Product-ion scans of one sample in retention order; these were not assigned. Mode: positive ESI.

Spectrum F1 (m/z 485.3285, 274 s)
485.3276	999
169.1001	225
219.1381	178
196.8434	161
198.1429	158
394.1957	151
312.1769	144
341.1993	141
250.0703	124
237.0800	117
173.1309	114
391.2757	114
330.2318	111
138.0962	97
188.1496	97
205.1171	97
256.2216	97
133.0959	94

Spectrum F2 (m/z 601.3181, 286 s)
601.3176	999
599.2678	177
508.2443	71
249.0254	69
154.0718	67
271.2115	64
324.6927	64
309.2317	62
342.2620	62
599.5753	62
504.9571	59
189.1570	57
197.1273	57
216.1297	57
125.0617	55
552.4824	55
269.1359	54
268.1071	52

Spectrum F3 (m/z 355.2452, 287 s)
355.2427	999
353.2274	358
117.0752	186
147.1189	176
82.0817	158
280.2431	110
213.1562	103
329.6522	103
159.1151	100
146.0355	86
257.1420	86
261.1198	86
307.1450	86
95.0841	83
173.0140	83
336.1825	83
237.1416	76
247.1168	76

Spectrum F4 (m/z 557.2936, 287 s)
557.2924	999
233.1771	69
555.2333	66
496.2357	65
514.3333	54
269.0471	52
441.2568	47
541.3908	47
555.2967	47
117.0858	44
379.2038	43
491.6617	41
169.1003	39
118.0955	38
99.9891	37
149.1329	37
349.2216	37
388.1955	37

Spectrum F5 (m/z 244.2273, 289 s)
244.2252	999
198.2229	159
76.0401	114
204.1174	50
208.8591	43
226.1459	43
208.1803	38
215.1432	37
166.1323	32
187.2322	31

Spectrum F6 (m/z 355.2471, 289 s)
355.2448	999
353.1735	225
121.1009	199
215.0541	122
326.3413	116
319.2221	110
320.2566	107
145.0372	95
186.0283	89
91.0553	74
161.1267	74
287.8130	71
195.1256	62
173.1313	59
257.0578	59
293.1128	59
171.0127	56
339.2373	56

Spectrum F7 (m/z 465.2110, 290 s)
465.2143	999
405.1932	160
147.1175	147
407.2020	117
345.1730	100
203.1442	89
309.2081	80
159.1167	78
406.1956	78
327.1972	64
171.1195	61
107.0909	59
321.1355	56
347.1826	55
101.0587	52
129.0564	52
438.4790	50
448.3074	50

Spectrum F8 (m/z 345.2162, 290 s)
345.2196	999
147.0564	265
285.2053	157
146.0623	131
185.0778	121
161.0701	116
284.2018	114
314.1985	110
286.1873	101
343.1198	101
201.0677	97
168.0827	93
184.0718	88
203.1468	84
255.1567	82
174.0788	77
187.0966	77
258.1831	75

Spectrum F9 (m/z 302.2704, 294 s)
302.2664	999
256.2680	721
271.2518	131
133.0696	127
88.0798	124
267.2772	124
277.9179	108
248.8562	91
174.0915	88
178.0754	88
277.0667	88
160.0866	82
183.0816	78
163.1152	75
227.1433	75
115.0558	72
185.1319	72
231.1331	72

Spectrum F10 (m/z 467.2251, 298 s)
147.1172	999
347.1802	467
407.1977	456
447.1739	415
465.2441	351
465.1998	315
115.0730	304
391.1404	304
409.1610	304
258.9970	298
119.0839	280
414.1634	280
289.1758	269
89.0564	251
186.1484	228
338.1326	216
387.2023	216
159.1213	210

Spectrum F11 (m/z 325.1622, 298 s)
325.1647	999
265.1404	356
165.9336	140
207.1444	109
323.1565	109
127.0738	106
206.0395	103
133.0809	97
181.0952	87
149.0886	84
150.0994	84
314.1851	81
115.0535	78
174.9880	78
187.1367	78
231.0934	78
264.1625	78
202.1077	75

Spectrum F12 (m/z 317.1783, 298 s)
256.2697	999
145.0860	775
113.0542	693
81.0343	612
129.0879	612
199.1624	612
255.1582	612
149.1326	591
167.0886	571
263.2397	530
93.0723	510
175.1486	510
179.1426	510
315.0735	510
259.1327	490
299.0245	490
299.1642	490
300.8690	469

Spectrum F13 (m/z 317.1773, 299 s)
256.2643	999
317.1760	689
123.1185	509
125.9689	509
155.1107	360
257.2657	350
81.0308	330
156.0910	310
144.0379	300
280.2320	300
168.1574	290
152.0427	280
147.0618	270
195.1381	270
177.0150	260
162.0663	250
163.1535	230
315.1888	230

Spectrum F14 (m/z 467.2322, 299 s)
147.1154	999
407.2045	714
410.1665	522
465.2230	484
415.1602	430
409.1641	415
391.1466	407
277.0120	354
406.1996	354
409.2156	308
189.1238	292
207.1428	284
197.0997	269
135.1204	261
285.1826	261
321.1459	261
299.0176	254
465.2642	254

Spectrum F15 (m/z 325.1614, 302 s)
325.1619	999
323.1808	669
81.0719	148
123.1181	146
323.2356	138
263.1593	123
265.1361	114
165.1307	104
323.1479	97
84.0795	76
177.1651	76
239.1587	74
133.0889	72
240.1565	63
83.0834	55
205.1917	55
123.1007	53
257.2193	51

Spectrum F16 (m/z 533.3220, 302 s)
531.3334	999
149.0272	937
155.0843	796
173.0974	734
488.3174	703
213.0513	687
531.2622	687
469.2470	593
95.0553	578
188.1485	546
371.6864	531
484.1521	531
487.3134	531
392.1547	515
186.1492	500
210.1306	484
145.0973	468
123.1132	453

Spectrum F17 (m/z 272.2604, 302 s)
254.2467	999
272.2595	799
255.2561	148
100.0772	89
253.1767	61
106.0829	57
226.2555	45
87.0635	42
208.1212	42
270.3235	35
268.7470	34
255.0329	30
256.2563	30

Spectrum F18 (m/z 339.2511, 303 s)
147.0444	999
177.0547	838
255.1020	615
339.2500	592
145.0289	383
223.0740	358
119.0495	207
195.0790	196
189.0538	138
151.0757	111
256.1084	101
117.0334	99
161.0616	96
178.0571	93
131.0480	91
289.0884	83
219.0622	82
151.0419	78

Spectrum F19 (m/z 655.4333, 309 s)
371.2585	999
389.2687	759
98.9843	409
325.2521	370
372.2585	258
391.1168	245
353.2444	243
326.2537	224
373.2683	216
335.2365	189
655.4301	184
309.2589	165
147.1183	141
653.2701	123
391.2814	117
390.2701	115
307.2473	108
357.1508	94

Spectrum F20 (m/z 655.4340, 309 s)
371.2582	999
389.2667	537
325.2522	317
372.2628	204
390.2732	193
391.1141	131
353.2430	113
655.4266	107
145.1014	94
326.2558	84
335.2413	82
357.1513	78
653.2737	62
373.2701	60
653.3094	57
98.9858	55
307.2396	55
199.1465	47

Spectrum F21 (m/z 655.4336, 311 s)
371.2578	999
389.2665	579
325.2533	511
353.2497	222
655.4297	211
147.1148	172
326.2551	154
358.1492	152
307.2458	132
372.2665	132
344.1356	120
119.0832	118
390.2642	118
329.1939	115
653.2650	113
149.1348	107
330.2038	107
343.1224	107

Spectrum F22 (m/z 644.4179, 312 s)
119.0855	999
415.2101	496
230.2469	341
135.0793	278
416.2157	145
120.0889	112
281.1382	102
231.2481	91
641.2802	70
230.2128	60
107.0860	47
353.1801	45
335.1697	41
87.0416	38
136.0851	35
172.9579	35
133.0529	34
437.1962	34

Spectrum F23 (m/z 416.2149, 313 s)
119.0855	999
135.0798	145
120.0888	114
107.0859	29
133.0646	26
416.2141	24
129.0538	23

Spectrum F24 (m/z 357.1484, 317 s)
357.1464	999
332.1971	172
315.1886	113
316.1905	77
133.0831	69
213.0771	65
205.0969	59
333.2909	55
355.2469	55
331.1972	47
157.0854	41
179.0517	41
192.0545	37
333.1843	36
341.2133	36
296.3369	32

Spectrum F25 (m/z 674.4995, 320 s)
674.5043	999
358.1469	469
175.1331	360
357.1469	360
181.1908	335
233.1725	311
657.4683	274
117.0871	256
256.2320	244
671.4124	244
251.1862	213
171.1189	207
359.1564	207
97.1013	201
109.0989	201
87.0443	189
349.1104	189
89.0609	183

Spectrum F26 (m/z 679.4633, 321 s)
679.4612	999
146.1047	44
357.1540	43
371.1743	40
353.1671	39
335.1689	38
669.3696	35
190.9283	35
676.6302	32
638.3297	31
677.3968	31
677.8469	31
676.4932	30
647.1494	28
343.0178	28
321.2439	27
345.2317	27
542.3248	25

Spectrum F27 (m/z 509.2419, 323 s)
509.2361	999
389.2002	145
449.2086	145
202.1697	123
329.1657	123
189.0108	118
451.2325	115
186.1026	109
198.2061	109
429.2332	101
490.2537	92
89.0496	87
194.8924	87
247.1831	87
447.3309	87
312.2824	84
421.1383	84
489.2709	84

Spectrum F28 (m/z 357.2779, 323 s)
357.2764	999
135.1179	78
161.1349	77
189.1608	68
229.1913	68
163.1450	63
165.0935	63
247.1638	63
333.2002	63
175.1461	61
95.0858	60
301.2243	59
195.1370	56
355.2789	53
121.1079	52
314.1818	48
197.1552	44
337.2542	42

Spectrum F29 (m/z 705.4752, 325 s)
373.2738	999
357.2786	991
355.2633	650
337.2530	242
356.2604	204
375.2873	199
358.2808	173
261.1909	140
131.0899	109
357.1415	99
372.1566	86
285.1904	84
105.9872	81
405.1556	79
215.1794	77
216.1857	77
199.1469	72
91.0566	69

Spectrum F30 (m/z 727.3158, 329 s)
727.3192	999
725.3308	474
413.2704	214
665.3163	168
285.1841	159
667.2974	147
608.2837	113
666.3492	108
425.2251	92
287.1934	86
415.1805	86
415.2815	86
243.1763	80
487.2689	80
704.3113	80
606.3082	77
145.0987	74
403.2016	68

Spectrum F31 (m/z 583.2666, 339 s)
583.2725	999
201.1640	152
523.2523	113
581.2916	92
463.2320	72
403.2133	54
145.1004	48
202.1659	36
524.2493	35
159.1157	23
173.1312	22
580.2739	18
131.0844	17
461.2445	15
523.1473	15
119.0863	13
525.2512	13
199.1721	13

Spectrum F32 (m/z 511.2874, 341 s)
511.2906	999
509.2382	454
509.3075	183
451.2313	137
99.1142	101
155.0830	84
171.1150	84
449.2092	82
161.1311	74
237.1911	74
329.1730	74
339.2884	74
434.1892	74
468.2940	74
113.1197	72
151.1130	72
215.1780	72
216.0461	72

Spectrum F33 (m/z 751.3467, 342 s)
751.3498	999
748.4595	127
720.3782	124
731.3653	115
437.2283	113
363.3908	101
511.2728	101
409.2931	91
177.1123	87
269.1929	87
691.3373	87
210.8731	84
634.5894	84
693.3533	84
143.0885	82
436.1525	82
283.2230	80
187.1454	77

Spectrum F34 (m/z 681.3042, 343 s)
681.3113	999
621.3030	322
501.2466	193
371.1592	190
561.2559	104
679.4652	104
133.0660	98
441.2216	95
678.4525	93
679.4095	90
197.1291	81
341.2124	81
600.4423	81
183.1239	79
225.1319	75
351.1471	70
622.2926	70
149.1335	63

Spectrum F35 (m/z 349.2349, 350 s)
349.2379	999
151.1482	120
347.1880	92
327.1614	81
347.2265	74
96.0877	69
121.1010	69
171.1091	69
271.1898	69
281.2518	67
135.0947	65
211.1643	65
307.1758	65
93.0709	62
125.0621	62
152.1509	58
219.0711	58
331.1663	53

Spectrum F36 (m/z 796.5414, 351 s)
796.5480	999
794.4746	65
199.1421	57
793.9773	52
793.4608	48
792.9694	44
454.2948	41
195.0415	40
437.2673	39
539.3665	39
117.0913	38
313.2318	38
705.3227	38
792.6039	38
195.1270	37
213.1647	37
416.2375	35
788.9439	35

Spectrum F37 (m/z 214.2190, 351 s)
214.2165	999
155.9746	78
116.1041	63
88.0735	60
169.0645	54
171.0174	54
196.2013	54
97.0944	49
85.1013	47
131.9215	38

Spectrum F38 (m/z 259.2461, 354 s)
230.2485	999
259.2460	527
240.2319	349
212.2365	145
231.2496	129
241.2349	81
85.1010	27
86.0597	25
90.0542	25

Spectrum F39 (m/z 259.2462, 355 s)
230.2472	999
259.2460	402
240.2316	382
231.2534	170
212.2363	169
241.2321	56
85.1024	37

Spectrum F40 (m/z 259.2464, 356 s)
230.2484	999
259.2459	432
240.2315	307
231.2496	143
212.2374	110
241.2386	50
90.0550	24

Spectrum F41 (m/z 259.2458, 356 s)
230.2479	999
259.2454	483
240.2331	375
231.2496	129
212.2362	84
241.2363	53
90.0550	32

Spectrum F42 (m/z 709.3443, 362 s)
709.3387	999
649.3245	290
589.2972	126
705.9208	78
399.1874	59
651.3651	56
706.4080	54
410.2379	52
329.2610	50
706.6912	49
293.2122	48
469.2629	47
651.3162	47
343.1679	44
707.4598	44
215.1783	43
321.1815	43
347.2117	43

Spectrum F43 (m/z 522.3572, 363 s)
522.3494	999
203.1818	792
184.0734	726
443.2606	394
133.1034	359
465.2498	359
463.2652	258
403.2477	240
95.0858	237
86.0976	205
133.0851	169
135.1175	154
519.8311	148
261.2195	139
119.0844	136
519.3448	136
147.1158	127
161.1306	125

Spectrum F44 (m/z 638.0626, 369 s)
133.0857	999
89.0588	956
636.4066	785
636.0765	703
638.0623	683
177.1126	627
635.4329	514
451.2296	347
221.1414	332
632.3881	281
210.1140	265
144.0760	260
407.2074	260
127.1504	251
247.2061	209
635.3457	203
166.0878	202
630.3989	196

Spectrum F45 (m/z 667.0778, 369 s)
133.0855	999
667.0763	930
177.1103	673
89.0606	563
407.2053	337
665.4351	334
121.0648	307
166.0871	267
102.0667	262
495.2572	259
664.1064	248
363.1799	246
87.0450	240
124.0817	232
311.2027	232
451.2204	230
265.1599	222
175.0935	208

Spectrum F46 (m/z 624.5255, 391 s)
323.2557	999
622.0288	394
324.2589	191
540.0059	23
325.2625	22

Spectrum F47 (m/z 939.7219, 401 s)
343.2224	999
641.4753	242
344.2251	190
642.4761	85
937.4771	45
345.2271	25

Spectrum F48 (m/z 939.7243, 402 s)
343.2224	999
641.4717	206
344.2249	184
642.4780	105
937.4802	38

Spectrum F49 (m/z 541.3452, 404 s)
541.3502	999
133.0867	238
539.3727	222
89.0603	203
242.2831	194
538.8725	167
177.1118	128
188.1038	94
530.3520	90
530.8569	75
276.1635	74
254.1444	54
117.0899	52
232.1345	52
255.2332	52
166.0881	50
243.2916	50
532.3363	39

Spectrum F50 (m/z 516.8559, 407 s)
89.0599	999
177.1105	909
516.8582	834
508.8444	832
508.3439	771
133.0831	752
210.1149	531
254.1406	433
417.2430	390
232.1288	330
221.1378	311
406.2449	292
417.7460	231
188.1034	229
333.1895	205
117.0922	199
144.0780	189
505.8667	189

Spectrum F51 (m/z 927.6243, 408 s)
927.6209	999
925.4795	244
923.6680	68
924.6722	54
923.4946	42
625.3750	42
924.5011	31
805.4338	30
865.4541	30
866.4686	27
133.0992	23
685.3829	19
925.6748	18
626.3830	17
177.1139	16
906.6315	15
863.4752	14
745.4235	14

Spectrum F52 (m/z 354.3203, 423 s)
331.3056	999
293.2534	472
335.2947	406
117.0720	375
77.0046	363
313.2887	333
332.3001	321
95.0869	291
352.3108	291
295.1555	242
201.1572	206
202.9897	182
107.0484	170
292.0594	170
293.1432	170
295.2812	164
81.0683	151
142.9140	151

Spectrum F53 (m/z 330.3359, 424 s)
330.3395	999
151.0981	161
107.0911	154
88.0789	126
106.0842	126
147.0949	110
127.0787	104
311.2782	104
312.3260	79
89.0599	76
200.1294	76
286.3164	76
103.0402	69
163.0777	66
171.0160	66
289.1547	66

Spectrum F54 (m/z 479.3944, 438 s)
89.0600	999
133.0855	765
479.3983	733
177.1117	454
283.1745	436
285.2809	159
197.2262	123
113.1318	89
195.1230	88
178.1162	67
269.2544	64
329.3038	63
241.2536	59
99.1164	57
127.1472	54
391.3464	53
85.1003	50
221.1384	49

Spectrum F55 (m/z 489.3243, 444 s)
489.3222	999
89.0606	339
133.0848	339
283.2625	198
188.1028	147
373.2107	119
177.1076	117
124.0830	115
221.1407	112
117.0926	90
146.0973	83
83.0884	81
487.3311	76
139.1465	51
481.2697	51
168.1107	49
478.3296	46
155.0954	45

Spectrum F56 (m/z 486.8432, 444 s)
89.0586	999
133.0883	651
373.2122	443
177.1129	425
374.2135	344
155.0973	312
485.3375	307
486.8493	294
199.1271	280
107.0735	267
283.1725	267
309.1981	258
478.3255	253
481.2662	230
87.0418	217
117.0953	217
333.1978	208
83.0881	194

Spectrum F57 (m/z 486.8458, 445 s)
373.2120	999
133.0847	899
89.0596	805
221.1405	618
478.3279	618
188.1056	597
177.1117	554
373.7080	554
485.3436	510
166.0904	496
199.1283	467
353.2155	467
283.2563	424
117.0919	302
319.2597	302
337.7556	295
211.2451	288
315.2311	288

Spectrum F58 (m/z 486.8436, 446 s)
166.0894	999
373.2156	871
89.0612	814
485.3387	606
188.1041	528
177.1130	521
133.0874	442
362.2192	435
211.2459	407
97.0991	371
383.1055	314
196.1306	278
383.2888	278
243.1408	271
152.0805	250
245.2327	250
384.2307	250
85.1002	235

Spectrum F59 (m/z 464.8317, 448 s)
427.3556	999
89.0589	524
165.0903	393
133.0838	198
191.1038	163
117.0902	160
239.1478	154
332.2812	122
428.3602	122
90.0617	117
456.3237	117
206.1242	114
144.0747	111
359.7524	111
177.1109	108
437.2390	108
462.1718	108
283.1736	105

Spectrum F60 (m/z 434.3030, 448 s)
98.9852	999
177.1160	295
144.0754	243
283.2694	229
166.0910	219
153.1620	139
377.2657	132
254.1435	121
258.9671	114
376.1547	114
236.1955	101
133.0910	97
161.1305	97
432.3875	97
333.1849	94
385.2256	94
89.0616	87
113.1349	87

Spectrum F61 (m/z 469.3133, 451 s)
469.3163	999
188.0706	40
239.1405	33
159.0891	26
453.3031	26
123.1181	24
205.0982	24
189.0813	23
467.3181	23
334.9684	21
466.5364	21
171.1466	17
421.3575	16
451.3324	16
81.0538	16
95.0858	16
451.3883	16
162.9016	15

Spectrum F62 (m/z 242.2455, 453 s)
85.1032	999
201.9185	749
203.8747	642
231.9614	642
84.0842	624
125.0949	553
163.1528	517
163.1373	500
86.1054	392
156.1850	303

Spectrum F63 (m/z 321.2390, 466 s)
321.2419	999
149.1331	130
283.2603	121
160.0744	73
177.1628	73
265.2727	73
91.0544	68
141.0737	66
213.1853	66
304.3116	66
129.0764	64
140.0702	64
89.0611	59
277.2708	59
107.0809	57
121.0990	51
83.0839	46
125.0976	46

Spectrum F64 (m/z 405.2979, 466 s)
405.2967	999
239.0379	125
195.1268	103
89.0587	93
347.1744	82
177.1126	58
360.3207	48
365.1822	48
223.0409	45
163.0809	44
124.9708	41
243.1205	39
257.0779	38
297.2672	38
321.1525	38
403.2792	38
204.0444	36
190.0380	34

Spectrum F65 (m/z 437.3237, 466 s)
437.3206	999
98.9828	496
191.1177	80
435.3693	68
329.2942	51
131.0699	47
200.9856	47
169.1038	43
415.9778	41
419.3052	41
197.0109	40
212.1547	40
215.9845	40
109.1019	38
116.9881	37
191.0887	37
255.0702	36
283.2664	36

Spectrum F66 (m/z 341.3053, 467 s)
341.3025	999
95.0856	95
85.1001	81
109.1023	81
339.3568	79
111.1148	77
324.3321	74
200.1665	72
99.1190	70
83.0852	68
89.0216	65
166.1687	65
201.1837	61
89.0582	59
121.0983	59
169.1230	56
298.2707	56
221.1508	54

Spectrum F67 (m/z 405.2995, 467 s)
405.2997	999
365.1830	212
195.1223	100
257.1628	95
238.0591	83
123.0774	81
205.0649	71
283.2573	69
190.1173	67
120.0828	64
137.1293	64
225.0260	64
267.0651	62
97.1018	57
172.0324	57
184.0191	57
241.0550	57
256.0304	57

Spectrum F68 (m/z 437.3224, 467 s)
98.9850	999
437.3241	883
98.9598	55
435.3172	53
391.3378	52
417.2689	52
240.1459	50
410.6563	50
196.9720	48
241.0668	48
215.0018	47
180.9924	42
412.1881	40
217.2035	39
240.1812	39
116.9952	36
155.1854	36
237.0883	36

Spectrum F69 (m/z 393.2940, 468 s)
393.2971	999
158.0832	102
199.1730	102
242.0572	99
338.1804	99
149.0005	96
368.2090	96
175.0057	91
215.1759	88
95.0831	85
249.0741	76
164.1580	67
368.1795	67
131.9518	64
176.9694	64
99.1159	61
217.1976	61
384.1742	61

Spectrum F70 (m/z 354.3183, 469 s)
331.3078	999
354.3207	330
77.0047	317
332.3038	197
99.0616	184
235.2498	165
313.2957	159
350.3201	146
117.0723	143
185.1622	143
245.2255	143
111.1151	136
207.1471	120
314.2895	117
192.1826	114
85.0457	98
95.0154	92
235.2041	92

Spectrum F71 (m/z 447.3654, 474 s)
297.2789	999
183.1731	176
445.2395	163
298.2835	139
429.3631	105
281.1639	94
286.9265	87
399.2416	87
447.3657	87
436.7879	84
283.2630	81
109.1014	79
235.1144	73
195.1186	71
445.2958	68
98.9802	60
325.2264	60
239.1451	55

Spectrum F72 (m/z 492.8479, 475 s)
311.2977	999
297.2761	406
133.0860	306
312.2995	260
89.0606	125
298.2854	120
221.1397	110
299.2922	86
85.1032	72
239.1537	72
177.1135	57
283.1698	56
484.3243	55
363.3439	54
297.1929	48
333.1834	48
155.0977	46
371.3018	46

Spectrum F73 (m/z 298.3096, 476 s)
298.3128	999
256.2632	626
257.2676	79
296.2912	62
239.2698	59
242.0906	49
125.1347	38
111.1084	35
283.1823	35
84.0889	34
257.2440	33
147.1188	30
100.0749	29
206.1237	29
225.0269	25

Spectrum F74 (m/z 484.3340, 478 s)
311.2936	999
312.3033	253
133.0837	154
272.2017	109
210.1175	106
137.0596	88
89.0571	76
312.2502	75
482.2626	73
267.2651	69
385.1906	67
85.1000	66
484.3272	63
116.1141	60
421.9910	60
231.1985	57
313.2946	54
193.1912	52

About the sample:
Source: Homo sapiens
MS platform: maXis
Study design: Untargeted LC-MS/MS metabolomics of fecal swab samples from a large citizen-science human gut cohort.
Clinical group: healthy
Extract: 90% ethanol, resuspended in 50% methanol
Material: feces
Project: AmericanGut3K dataset
Accession: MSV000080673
